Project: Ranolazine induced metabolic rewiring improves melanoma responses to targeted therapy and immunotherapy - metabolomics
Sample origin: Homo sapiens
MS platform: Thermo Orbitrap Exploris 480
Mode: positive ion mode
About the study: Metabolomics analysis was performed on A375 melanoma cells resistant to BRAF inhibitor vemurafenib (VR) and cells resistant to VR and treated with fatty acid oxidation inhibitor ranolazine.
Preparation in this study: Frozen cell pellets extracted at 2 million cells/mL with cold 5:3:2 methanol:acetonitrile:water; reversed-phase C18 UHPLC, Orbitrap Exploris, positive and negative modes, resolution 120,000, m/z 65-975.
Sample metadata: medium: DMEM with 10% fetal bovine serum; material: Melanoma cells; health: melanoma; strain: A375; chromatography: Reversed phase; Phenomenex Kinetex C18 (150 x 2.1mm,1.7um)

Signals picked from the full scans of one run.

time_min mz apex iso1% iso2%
3.83 120.026 2.3e5 - -
3.83 69.495 2.0e5 - -
3.83 398.732 1.8e5 - -
3.83 107.517 1.8e5 - -
3.83 185.997 1.7e5 - -
3.83 98.015 7.3e5 - -
3.83 117.960 6.6e5 - -
3.83 185.989 5.6e5 - -
3.83 127.979 4.5e5 - -
3.83 332.911 4.4e5 - -
3.83 444.764 4.2e5 - -
3.83 414.255 4.0e5 - -
3.83 402.735 3.5e5 - -
3.83 228.007 2.9e5 - -
3.83 296.966 2.9e5 - -
3.83 72.937 2.8e5 - -
3.83 131.023 2.6e5 - -
3.83 147.971 2.0e5 - -
3.83 133.973 1.5e5 - -
3.83 94.545 7.8e5 - -
3.83 99.011 6.7e5 - -
3.83 158.986 6.7e5 - -
3.83 125.536 5.3e5 - -
3.83 67.996 2.9e5 - -
3.83 92.014 2.7e5 - -
3.83 392.259 2.7e5 - -
3.83 146.497 2.3e5 - -
3.83 200.972 2.0e5 - -
3.83 331.914 1.8e5 - -
3.83 268.661 1.6e5 - -
3.84 249.593 4.0e5 - -
3.84 119.514 3.5e5 - -
3.84 400.772 2.7e5 - -
3.84 138.495 1.9e5 - -
3.84 92.006 1.8e5 - -
3.84 227.410 9.4e5 - -
3.84 110.025 5.1e5 - -
3.84 154.486 4.6e5 - -
3.84 119.028 2.5e5 - -
3.84 472.735 2.4e5 - -
3.85 151.035 9.9e5 - -
3.85 100.011 8.9e5 - -
3.85 312.943 4.0e5 - -
3.85 174.999 3.2e5 - -
3.85 417.847 2.8e5 - -
3.85 193.930 2.7e5 - -
3.85 441.189 2.4e5 - -
3.85 74.034 2.0e5 - -
3.85 391.781 1.9e5 - -
3.85 169.046 1.8e5 - -
3.85 95.044 1.0e6 - -
3.85 123.040 7.9e5 - -
3.85 91.006 7.7e5 - -
3.85 318.887 6.4e5 - -
3.85 114.558 5.3e5 - -
3.85 83.038 3.6e5 - -
3.85 74.531 3.6e5 - -
3.85 385.754 3.4e5 - -
3.85 398.762 2.9e5 - -
3.85 74.032 2.9e5 - -
3.85 255.939 2.2e5 - -
3.85 116.962 2.1e5 - -
3.85 163.491 2.0e5 - -
3.85 119.523 1.3e5 - -
3.85 215.980 1.2e5 - -
3.86 94.546 9.4e5 - -
3.86 102.553 4.9e5 - -
3.86 83.536 4.9e5 - -
3.86 234.957 4.8e5 - -
3.86 157.988 4.1e5 - -
3.86 412.778 2.5e5 - -
3.86 83.039 2.0e5 - -
3.86 230.890 1.9e5 - -
3.86 128.019 1.4e5 - -
3.86 399.770 4.1e5 73 -
3.86 79.018 2.3e5 - -
3.86 152.036 1.5e5 - -
3.86 171.006 1.2e5 - -
3.86 160.984 7.4e4 - -
3.87 94.547 7.1e5 - -
3.87 143.997 4.1e5 - -
3.87 102.533 3.2e5 - -
3.87 92.522 2.6e5 - -
3.87 190.979 1.6e5 - -
3.87 111.541 1.5e5 - -
3.87 392.288 8.3e4 - -
3.87 101.011 7.5e4 - -
3.87 82.022 7.2e5 - -
3.87 104.542 6.0e5 - -
3.87 99.531 5.9e5 - -
3.87 104.030 5.7e5 - -
3.87 123.049 5.1e5 - -
3.87 97.534 2.0e5 - -
3.87 115.016 1.8e5 - -
3.87 82.019 1.6e5 - -
3.87 103.032 1.6e5 - -
3.87 205.633 1.6e5 - -
3.87 203.086 1.5e5 - -
3.87 282.910 1.4e5 - -
3.88 70.013 7.3e5 - -
